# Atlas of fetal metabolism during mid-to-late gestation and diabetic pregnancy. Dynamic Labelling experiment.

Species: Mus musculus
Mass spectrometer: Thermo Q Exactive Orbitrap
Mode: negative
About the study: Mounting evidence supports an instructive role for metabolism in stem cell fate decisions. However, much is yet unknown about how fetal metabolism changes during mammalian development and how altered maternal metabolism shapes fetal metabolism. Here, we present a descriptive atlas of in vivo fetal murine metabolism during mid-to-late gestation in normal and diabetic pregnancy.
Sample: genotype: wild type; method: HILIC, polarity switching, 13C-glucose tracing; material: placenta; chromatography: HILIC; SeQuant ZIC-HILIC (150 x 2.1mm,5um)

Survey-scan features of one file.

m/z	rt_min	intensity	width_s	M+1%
142.065	4.72	9.7e4	18	-
81.044	4.72	8.8e4	24	-
141.065	4.72	8.0e4	18	-
159.091	4.72	6.9e4	18	-
157.096	4.72	6.5e4	30	-
80.010	4.72	5.6e4	217	-
406.196	4.72	5.6e4	15	-
122.974	4.72	5.1e4	62	-
302.186	4.72	4.7e4	12	-
204.078	4.72	4.4e4	15	-
152.047	4.72	3.5e4	21	-
219.076	4.72	3.1e4	12	-
437.238	4.72	2.9e4	12	-
184.107	4.72	2.8e4	34	-
414.169	4.72	2.7e4	12	-
186.054	4.72	2.7e4	12	-
176.091	4.72	2.6e4	24	-
162.076	4.72	2.5e4	24	-
342.141	4.72	2.4e4	12	-
174.075	4.72	2.4e4	30	-
265.056	4.72	2.3e4	15	-
279.097	4.72	2.2e4	33	-
157.075	4.72	2.1e4	15	-
170.094	4.72	2.0e4	24	-
94.976	4.72	1.5e4	106	-
111.055	4.72	1.3e4	73	-
295.149	4.78	1.4e5	24	15
171.065	4.78	1.2e5	34	-
325.112	4.78	9.8e4	30	15
134.081	4.78	9.5e4	27	-
140.070	4.78	7.8e4	40	-
127.075	4.78	7.1e4	40	-
246.108	4.78	6.3e4	31	-
125.034	4.78	6.1e4	27	-
128.070	4.78	5.2e4	40	-
189.075	4.78	4.7e4	34	-
127.013	4.78	4.1e4	18	-
203.089	4.78	3.7e4	18	-
212.058	4.78	3.7e4	24	-
150.021	4.78	3.3e4	21	-
84.008	4.78	3.3e4	79	-
192.101	4.78	3.1e4	40	-
158.059	4.78	3.1e4	15	-
200.052	4.78	3.0e4	24	-
166.045	4.78	2.9e4	76	-
200.103	4.78	2.8e4	24	-
156.065	4.78	2.8e4	43	-
170.081	4.78	2.8e4	63	-
266.088	4.78	2.6e4	27	-
211.107	4.78	2.6e4	37	-
283.132	4.78	2.4e4	27	-
227.091	4.78	2.2e4	62	-
307.165	4.78	2.2e4	89	-
138.969	4.78	2.1e4	25	-
244.118	4.78	2.0e4	18	-
184.060	4.78	1.9e4	66	-
386.180	4.78	1.9e4	234	-
242.113	4.78	1.8e4	21	-
269.102	4.78	1.7e4	112	-
262.144	4.78	1.7e4	72	-
174.976	4.78	1.6e4	15	-
125.898	4.78	1.5e4	50	-
255.132	4.78	1.5e4	21	-
157.060	4.78	1.2e4	25	-
216.097	4.83	1.8e5	18	-
529.306	4.83	1.8e5	21	20
646.385	4.83	1.7e5	21	28
116.066	4.83	1.4e5	24	-
434.209	4.83	1.1e5	27	22
118.049	4.83	1.1e5	31	-
86.023	4.83	1.0e5	34	-
116.074	4.83	9.8e4	30	-
116.075	4.83	9.7e4	27	-
317.131	4.83	9.6e4	27	-
847.446	4.83	9.3e4	27	34
730.367	4.83	9.1e4	27	37
613.288	4.83	9.0e4	27	28
108.019	4.83	7.8e4	15	-
152.022	4.83	7.7e4	15	-
252.022	4.83	7.0e4	18	-
997.620	4.83	6.4e4	21	50
117.067	4.83	6.4e4	27	-
551.288	4.83	6.1e4	27	22
262.053	4.83	5.4e4	27	-
116.076	4.83	5.4e4	15	-
964.524	4.83	5.3e4	27	42
668.366	4.83	5.1e4	24	-
156.062	4.83	5.1e4	30	-
496.210	4.83	4.8e4	27	-
168.040	4.83	4.1e4	18	-
443.122	4.83	4.1e4	27	-
267.033	4.83	4.0e4	34	-
235.007	4.83	3.7e4	18	-
187.060	4.83	2.9e4	66	-
319.149	4.83	2.8e4	15	-
154.060	4.83	2.7e4	40	-
785.445	4.83	2.7e4	21	-
211.082	4.83	2.4e4	30	-
412.228	4.83	2.3e4	21	-
172.096	4.83	2.2e4	54	-
178.079	4.83	2.1e4	21	-
160.948	4.83	2.0e4	40	-
191.000	4.83	1.9e4	15	-
169.104	4.83	1.7e4	21	-
96.983	4.83	1.7e4	141	-
209.065	4.83	1.6e4	44	-
155.081	4.83	1.6e4	69	-
159.076	4.83	1.6e4	24	-
114.957	4.83	1.5e4	109	-
260.128	4.83	1.5e4	45	-
271.227	4.83	1.3e4	142	-
277.183	4.83	1.2e4	49	-
156.974	4.83	1.2e4	18	-
205.081	4.88	1.6e5	28	-
433.192	4.88	1.1e5	34	17
201.086	4.88	4.9e4	28	-
222.034	4.88	4.7e4	34	-
166.060	4.88	3.6e4	122	-
132.028	4.88	3.3e4	32	-
635.270	4.88	3.3e4	34	-
312.090	4.88	2.8e4	34	-
752.349	4.88	2.5e4	27	-
152.034	4.88	2.3e4	207	-
869.428	4.88	2.1e4	24	-
216.087	4.88	1.7e4	58	-
986.505	4.88	1.7e4	21	-
223.107	4.88	1.4e4	92	-
215.139	4.88	1.3e4	19	-
103.038	4.93	1.4e5	34	-
240.045	4.93	8.6e4	40	-
357.124	4.93	7.6e4	40	-
119.033	4.93	6.6e4	28	-
343.113	4.93	5.6e4	28	-
401.113	4.93	4.8e4	34	-
284.035	4.93	4.7e4	40	-
263.057	4.93	4.3e4	15	-
518.191	4.93	3.7e4	34	-
249.046	4.93	3.7e4	37	-
338.108	4.93	3.4e4	34	-
166.046	4.93	2.9e4	55	-
307.083	4.93	2.8e4	22	-
196.055	4.93	2.2e4	37	-
265.077	4.93	2.2e4	34	-
127.971	4.93	1.7e4	37	-
241.093	4.97	5.2e4	32	-
202.082	4.97	4.4e4	42	-
126.054	4.97	2.5e4	25	-
78.965	4.97	1.5e4	231	-
175.023	4.97	1.4e4	23	-
242.175	4.97	1.2e4	19	-
141.054	4.97	1.2e4	16	-
278.087	4.97	1.2e4	23	-
205.158	4.97	1.1e4	39	-
131.045	5.03	1.3e5	26	-
254.033	5.03	9.7e4	19	-
166.016	5.03	7.4e4	45	-
390.186	5.03	6.2e4	16	-
262.027	5.03	5.3e4	16	-
302.054	5.03	3.3e4	19	-
94.991	5.03	2.8e4	134	-
118.039	5.03	2.6e4	250	-
177.039	5.03	1.9e4	19	-
122.023	5.03	1.8e4	29	-
212.022	5.09	1.6e5	16	-
110.060	5.09	1.3e5	29	-
176.031	5.09	8.9e4	23	-
208.984	5.09	6.3e4	19	-
292.165	5.09	6.0e4	32	-
92.049	5.09	5.9e4	26	-
211.038	5.09	4.6e4	26	-
223.027	5.09	4.4e4	33	-
153.027	5.09	3.8e4	13	-
376.116	5.09	3.0e4	28	-
252.065	5.09	2.7e4	26	-
210.981	5.09	2.3e4	16	-
367.170	5.09	2.3e4	13	-
327.999	5.09	2.3e4	10	-
446.095	5.09	1.6e4	53	-
108.044	5.09	1.5e4	32	-
220.935	5.09	1.4e4	24	-
213.000	5.09	1.3e4	24	-
97.028	5.09	1.2e4	20	-
146.034	5.09	1.1e4	27	-
256.058	5.14	1.5e5	16	-
226.995	5.14	1.2e5	13	-
216.024	5.14	8.7e4	20	-
154.946	5.14	8.6e4	30	-
226.038	5.14	7.5e4	56	-
281.996	5.14	6.7e4	17	-
222.097	5.14	5.7e4	26	-
258.055	5.14	4.9e4	13	-
457.154	5.14	4.3e4	35	-
228.992	5.14	4.1e4	13	-
203.009	5.14	3.5e4	24	-
145.049	5.14	3.5e4	83	-
258.991	5.14	2.9e4	20	-
193.019	5.14	2.2e4	20	-
166.956	5.14	2.0e4	34	-
189.039	5.14	1.6e4	24	-
94.028	5.14	1.2e4	20	-
